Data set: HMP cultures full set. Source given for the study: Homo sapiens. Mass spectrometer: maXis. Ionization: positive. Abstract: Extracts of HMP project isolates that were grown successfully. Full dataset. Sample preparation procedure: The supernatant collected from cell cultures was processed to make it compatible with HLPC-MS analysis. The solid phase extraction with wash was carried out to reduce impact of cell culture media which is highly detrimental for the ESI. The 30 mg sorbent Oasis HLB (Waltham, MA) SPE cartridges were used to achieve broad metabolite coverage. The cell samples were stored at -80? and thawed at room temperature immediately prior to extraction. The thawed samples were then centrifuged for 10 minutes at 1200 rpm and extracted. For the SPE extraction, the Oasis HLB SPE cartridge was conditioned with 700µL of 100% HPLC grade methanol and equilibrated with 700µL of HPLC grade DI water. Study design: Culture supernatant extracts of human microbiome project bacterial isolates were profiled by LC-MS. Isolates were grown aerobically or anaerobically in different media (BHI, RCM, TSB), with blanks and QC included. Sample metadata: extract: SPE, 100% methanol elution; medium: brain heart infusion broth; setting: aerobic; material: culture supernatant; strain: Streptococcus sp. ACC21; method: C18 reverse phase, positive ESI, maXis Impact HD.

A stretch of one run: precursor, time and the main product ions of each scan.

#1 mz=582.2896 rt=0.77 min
86.0584 / 9; 127.0867 / 20; 129.0654 / 6; 129.1034 / 14; 142.0496 / 13; 143.0837 / 12; 155.0808 / 18; 171.0750 / 10; 183.1134 / 6; 187.1071 / 34; 198.1212 / 5; 211.1089 / 5; 226.1202 / 21; 227.1150 / 5; 240.1355 / 5; 244.1292 / 24; 245.1314 / 6; 268.1270 / 10; 339.1696 / 5; 357.1760 / 24; 378.1785 / 5; 396.1863 / 20; 397.1946 / 5; 454.2308 / 87; 455.2341 / 24; 493.2342 / 7; 511.2541 / 11; 582.2919 / 100

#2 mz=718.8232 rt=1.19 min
86.0587 / 18; 143.0792 / 37; 147.0798 / 9; 155.0767 / 8; 166.1070 / 13; 203.1441 / 8; 209.1199 / 11; 244.1278 / 12; 248.1115 / 7; 358.1827 / 7; 360.6954 / 7; 393.1750 / 8; 398.2238 / 7; 426.1356 / 7; 432.1684 / 7; 469.2480 / 9; 510.2207 / 9; 511.2456 / 7; 584.2842 / 7; 596.2048 / 7; 654.7908 / 61; 655.2988 / 35; 655.7939 / 15; 681.2757 / 8; 682.3134 / 8; 694.6985 / 7; 715.2623 / 8; 718.8229 / 100

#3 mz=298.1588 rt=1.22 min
84.0659 / 15; 84.0808 / 100; 85.0847 / 23; 95.0472 / 27; 101.1106 / 22; 110.0736 / 10; 120.0782 / 42; 129.1015 / 53; 130.1064 / 19; 141.0802 / 10; 147.1023 / 12; 149.0747 / 10; 153.0608 / 16; 155.1463 / 13; 165.0745 / 12; 167.1156 / 11; 169.0993 / 13; 181.1388 / 18; 185.0078 / 10; 187.0926 / 10; 195.0726 / 17; 195.1080 / 12; 203.0957 / 12; 217.1331 / 23; 220.1021 / 15; 231.0822 / 12; 244.1646 / 27; 256.1209 / 10

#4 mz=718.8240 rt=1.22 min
86.0429 / 16; 86.0606 / 20; 127.0877 / 30; 171.0759 / 41; 186.1363 / 13; 242.1105 / 16; 244.1269 / 50; 257.0235 / 12; 266.1085 / 12; 313.1631 / 13; 342.1292 / 12; 414.2017 / 12; 425.1657 / 12; 434.2041 / 12; 512.2634 / 12; 524.2132 / 12; 544.1586 / 12; 559.7481 / 12; 583.9148 / 13; 654.7940 / 67; 655.2996 / 69; 655.7945 / 37; 682.3226 / 34; 709.8127 / 16; 715.3661 / 22; 716.2720 / 15; 717.3234 / 16; 718.8242 / 100

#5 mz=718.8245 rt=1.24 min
86.0586 / 8; 127.0865 / 8; 129.0987 / 12; 130.0431 / 11; 143.0799 / 25; 145.0614 / 12; 153.1066 / 9; 171.0771 / 10; 204.0850 / 10; 225.0839 / 8; 244.1359 / 12; 250.1157 / 9; 334.1288 / 7; 384.1933 / 8; 414.1917 / 8; 423.1600 / 7; 441.1730 / 8; 462.2204 / 9; 463.7155 / 10; 534.6685 / 9; 601.2198 / 8; 645.7928 / 8; 654.7956 / 72; 655.3080 / 29; 655.8066 / 11; 681.3251 / 9; 716.6876 / 10; 718.8253 / 100

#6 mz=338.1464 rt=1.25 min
84.0381 / 13; 86.0585 / 100; 110.0723 / 24; 126.0561 / 14; 129.1039 / 13; 135.0629 / 13; 148.0592 / 44; 165.0789 / 13; 166.0925 / 16; 169.1156 / 18; 171.0728 / 28; 173.0802 / 13; 181.0619 / 18; 191.0805 / 14; 197.0970 / 15; 205.1064 / 16; 211.1467 / 15; 215.1049 / 14; 217.0844 / 23; 223.1111 / 41; 241.0552 / 16; 244.1301 / 14; 260.2060 / 15; 273.1426 / 13; 292.0904 / 21; 318.0876 / 14; 322.1263 / 16; 336.1519 / 31

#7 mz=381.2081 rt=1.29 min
84.0402 / 33; 86.0600 / 62; 86.0951 / 100; 87.0613 / 32; 90.0556 / 57; 117.0427 / 32; 120.0773 / 34; 122.0803 / 31; 128.9428 / 38; 148.0434 / 36; 151.1212 / 38; 154.0618 / 34; 171.1246 / 34; 179.0414 / 32; 182.0645 / 41; 183.1108 / 32; 189.0874 / 67; 215.1361 / 32; 226.9331 / 38; 229.1613 / 38; 235.0782 / 32; 252.0809 / 43; 296.6816 / 41; 315.1142 / 43; 332.1465 / 43; 360.1930 / 41; 361.8772 / 32; 366.1348 / 31

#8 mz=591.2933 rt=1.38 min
110.0702 / 19; 129.1012 / 14; 138.0499 / 7; 138.0652 / 13; 148.0576 / 6; 157.0959 / 12; 178.1329 / 16; 185.0883 / 9; 223.1555 / 27; 235.0923 / 23; 239.1554 / 12; 240.1376 / 11; 251.1514 / 12; 314.1442 / 7; 332.1464 / 54; 333.1511 / 8; 334.1542 / 5; 361.1963 / 20; 424.7184 / 8; 460.2477 / 8; 464.2189 / 6; 474.2550 / 17; 474.7522 / 7; 517.7740 / 9; 518.2680 / 6; 582.2892 / 8; 582.7756 / 6; 591.2922 / 100

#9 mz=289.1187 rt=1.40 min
84.0791 / 66; 86.0928 / 92; 86.9828 / 45; 96.0830 / 87; 102.0532 / 51; 118.0828 / 64; 124.0055 / 49; 126.0270 / 68; 128.0824 / 45; 141.0706 / 47; 142.1235 / 47; 150.0239 / 49; 155.0618 / 100; 156.0493 / 43; 159.1131 / 68; 166.0577 / 53; 167.0124 / 64; 170.0842 / 47; 171.0076 / 55; 178.0883 / 74; 183.1551 / 68; 187.1069 / 51; 199.0369 / 51; 206.0810 / 51; 229.1518 / 51; 270.1505 / 57; 278.0711 / 47; 289.1190 / 77

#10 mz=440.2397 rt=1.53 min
84.0501 / 12; 86.0570 / 27; 86.0973 / 32; 127.0849 / 100; 128.0878 / 10; 129.0946 / 11; 143.0816 / 43; 155.0804 / 92; 213.1272 / 13; 227.0989 / 21; 228.1433 / 12; 240.1550 / 12; 255.1428 / 17; 268.1624 / 18; 278.1478 / 21; 297.1908 / 22; 307.1459 / 14; 325.1739 / 16; 325.1974 / 21; 328.1849 / 11; 357.1732 / 12; 411.7176 / 13; 411.7766 / 10; 429.6747 / 11; 431.2270 / 10; 437.7185 / 12; 438.1848 / 15; 440.2368 / 17

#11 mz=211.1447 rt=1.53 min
86.0999 / 8; 110.0352 / 8; 126.0783 / 9; 138.1267 / 5; 152.1054 / 7; 154.0718 / 5; 163.0833 / 7; 165.1420 / 6; 177.0494 / 9; 183.1474 / 19; 184.1515 / 5; 191.0082 / 5; 203.0930 / 9; 209.0740 / 11; 211.1463 / 100

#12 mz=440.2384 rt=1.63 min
84.0916 / 4; 86.0584 / 9; 86.0949 / 23; 110.0695 / 5; 127.0849 / 47; 128.0872 / 9; 143.0821 / 16; 153.0971 / 4; 155.0806 / 100; 156.0844 / 20; 156.1077 / 4; 171.0767 / 8; 171.1137 / 6; 183.1476 / 7; 201.0920 / 4; 240.1701 / 14; 255.1417 / 11; 268.1681 / 14; 278.1486 / 13; 294.1814 / 4; 312.1613 / 8; 313.1530 / 5; 325.1859 / 15; 329.1879 / 6; 363.2002 / 7; 411.7296 / 15; 425.2157 / 6; 440.2445 / 15

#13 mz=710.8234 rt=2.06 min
120.0826 / 30; 143.0804 / 30; 145.0667 / 20; 155.0819 / 35; 159.0658 / 16; 172.0749 / 24; 186.0897 / 17; 188.0858 / 18; 227.1023 / 16; 263.1378 / 38; 284.1261 / 20; 301.1637 / 16; 395.1956 / 19; 409.6631 / 25; 445.1992 / 28; 482.1335 / 23; 497.2219 / 31; 535.2557 / 16; 549.2831 / 15; 568.1699 / 16; 595.2838 / 21; 628.7855 / 18; 630.2698 / 16; 646.7987 / 96; 647.2976 / 69; 651.7751 / 16; 708.3229 / 24; 710.8289 / 100

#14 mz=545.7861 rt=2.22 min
86.0939 / 26; 110.0705 / 25; 127.0855 / 80; 129.1013 / 48; 141.1073 / 17; 143.0802 / 26; 143.1174 / 17; 147.0718 / 22; 155.0815 / 81; 156.0842 / 24; 171.0770 / 53; 181.0950 / 18; 187.1086 / 87; 203.1020 / 100; 217.0842 / 20; 242.1102 / 31; 245.0733 / 25; 260.1282 / 91; 268.1335 / 18; 294.1563 / 18; 302.1312 / 19; 311.1728 / 27; 374.1599 / 17; 402.7289 / 31; 416.2239 / 23; 444.7391 / 19; 446.2061 / 30; 545.7802 / 48

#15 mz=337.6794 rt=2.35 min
84.0456 / 6; 86.0954 / 5; 115.0859 / 4; 129.1017 / 6; 130.0486 / 16; 136.0746 / 8; 143.1172 / 65; 147.0759 / 16; 171.1151 / 7; 201.1268 / 4; 227.1016 / 15; 233.1299 / 20; 234.1325 / 4; 244.1299 / 100; 245.1312 / 4; 261.1234 / 17; 268.1627 / 4

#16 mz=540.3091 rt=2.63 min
84.0430 / 7; 86.0952 / 19; 98.0592 / 5; 126.0551 / 8; 141.1014 / 5; 155.0820 / 5; 155.1168 / 11; 167.1158 / 7; 183.1135 / 5; 183.1484 / 23; 184.1025 / 5; 200.1397 / 69; 201.1246 / 10; 211.1442 / 14; 215.1393 / 100; 216.1420 / 8; 228.1355 / 18; 263.1407 / 5; 294.1785 / 11; 308.1981 / 11; 312.1904 / 5; 316.1840 / 5; 325.1906 / 7; 391.2336 / 7; 409.2407 / 8; 417.7397 / 15; 418.2388 / 8; 537.3005 / 7

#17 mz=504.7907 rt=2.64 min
86.0956 / 7; 169.1319 / 4; 197.1277 / 6; 198.1239 / 4; 213.0866 / 13; 215.1404 / 5; 226.1182 / 15; 229.1542 / 5; 230.1139 / 100; 231.1159 / 11; 325.1879 / 5; 339.2034 / 6; 468.2458 / 8

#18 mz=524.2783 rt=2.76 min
86.0954 / 8; 98.0611 / 9; 116.0721 / 8; 120.0791 / 8; 126.0519 / 5; 136.0767 / 11; 169.1322 / 19; 183.1544 / 5; 197.1275 / 27; 216.1094 / 5; 229.1578 / 14; 263.1492 / 5; 264.1393 / 5; 277.1107 / 5; 326.1608 / 5; 344.1896 / 9; 378.1250 / 6; 425.2326 / 5; 426.2183 / 17; 426.7126 / 7; 455.2591 / 5; 474.7463 / 100; 475.2449 / 57; 475.7488 / 21; 476.2502 / 6; 480.2609 / 17; 508.2294 / 5; 508.2566 / 5

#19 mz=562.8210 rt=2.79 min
84.0433 / 23; 86.0947 / 14; 86.1080 / 13; 118.0860 / 42; 120.0787 / 37; 124.0810 / 12; 126.0533 / 12; 148.0627 / 15; 169.1360 / 13; 171.1488 / 58; 172.1526 / 13; 195.1151 / 25; 199.1070 / 30; 199.1435 / 42; 212.1048 / 14; 217.0901 / 12; 217.1340 / 40; 226.1176 / 13; 229.1506 / 28; 230.1113 / 29; 242.1463 / 14; 245.1139 / 100; 318.1808 / 17; 340.7017 / 16; 344.1826 / 43; 454.2494 / 14; 455.2702 / 26; 561.2571 / 17

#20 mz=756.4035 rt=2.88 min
86.0967 / 10; 98.0616 / 4; 137.0708 / 4; 155.0866 / 7; 167.0835 / 5; 169.1330 / 15; 183.1502 / 5; 195.0795 / 5; 197.1284 / 4; 211.1422 / 6; 212.1007 / 5; 215.1418 / 5; 227.1052 / 6; 229.1554 / 22; 245.1330 / 5; 263.1415 / 10; 264.1373 / 4; 268.1599 / 4; 303.1448 / 4; 338.1309 / 7; 344.1801 / 7; 360.1895 / 24; 361.2098 / 11; 392.2334 / 4; 437.2019 / 6; 481.2317 / 5; 588.2958 / 8; 756.4042 / 100

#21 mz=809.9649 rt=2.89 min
116.0718 / 5; 120.0795 / 4; 126.0516 / 5; 166.0942 / 4; 183.1478 / 7; 197.1265 / 4; 200.1404 / 14; 209.0873 / 4; 211.1432 / 10; 228.1357 / 5; 230.1127 / 5; 263.1392 / 27; 264.1405 / 9; 308.1970 / 5; 331.1622 / 4; 360.1933 / 100; 361.1987 / 23; 409.2492 / 5; 459.2609 / 11; 621.3356 / 5; 639.3647 / 4

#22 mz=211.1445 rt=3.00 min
86.0912 / 6; 98.0603 / 10; 117.9924 / 10; 125.0720 / 13; 127.0751 / 12; 142.1025 / 11; 153.0660 / 9; 154.0695 / 5; 168.0821 / 10; 183.1477 / 6; 211.1458 / 100

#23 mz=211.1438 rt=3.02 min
84.9657 / 62; 86.0949 / 67; 98.0618 / 62; 105.0356 / 71; 113.0340 / 60; 116.9605 / 33; 125.9874 / 100; 126.0770 / 55; 131.9264 / 71; 137.0922 / 43; 152.1333 / 26; 153.1385 / 81; 183.1523 / 48; 183.9948 / 76; 193.9381 / 52

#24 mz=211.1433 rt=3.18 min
86.0920 / 14; 116.9844 / 6; 121.0790 / 7; 125.9858 / 7; 153.0692 / 4; 183.1485 / 12; 192.1037 / 6; 193.0193 / 4; 207.0533 / 5; 211.1456 / 100

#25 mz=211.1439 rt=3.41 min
86.0967 / 32; 98.0568 / 22; 107.0899 / 9; 110.0632 / 7; 133.9689 / 6; 137.0674 / 5; 146.0282 / 10; 153.0899 / 8; 165.1296 / 8; 170.1828 / 9; 183.1503 / 9; 185.1650 / 7; 211.1463 / 100

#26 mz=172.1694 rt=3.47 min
88.9085 / 10; 102.9724 / 9; 111.9778 / 10; 116.1082 / 8; 131.9268 / 23; 131.9982 / 12; 139.0376 / 12; 158.0278 / 10; 160.0464 / 11; 164.0391 / 6; 172.1719 / 100

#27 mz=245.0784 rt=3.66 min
120.0800 / 15; 125.0727 / 8; 131.0473 / 13; 149.0751 / 7; 152.9894 / 11; 154.0731 / 8; 185.1323 / 8; 200.9544 / 6; 206.9498 / 3; 218.8919 / 6; 226.1868 / 6; 245.0780 / 100

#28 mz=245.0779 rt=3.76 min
84.0531 / 5; 120.0800 / 17; 139.0127 / 6; 154.0682 / 6; 155.0840 / 7; 163.0829 / 9; 167.1185 / 9; 186.0470 / 7; 192.1363 / 12; 200.1213 / 10; 201.0563 / 11; 220.8506 / 5; 245.0807 / 100

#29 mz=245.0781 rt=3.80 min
97.0719 / 6; 120.0819 / 18; 140.0003 / 5; 163.0026 / 7; 179.9963 / 8; 202.9823 / 4; 203.0877 / 7; 209.0255 / 9; 230.0695 / 7; 245.0788 / 100

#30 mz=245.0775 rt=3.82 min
98.0604 / 8; 101.9380 / 15; 120.0797 / 16; 139.9993 / 10; 149.1308 / 14; 154.0731 / 10; 172.9803 / 19; 180.0082 / 10; 181.1014 / 13; 184.9235 / 9; 186.0540 / 14; 187.9973 / 11; 199.1209 / 11; 214.1084 / 10; 217.0941 / 15; 228.9469 / 12; 245.0761 / 100
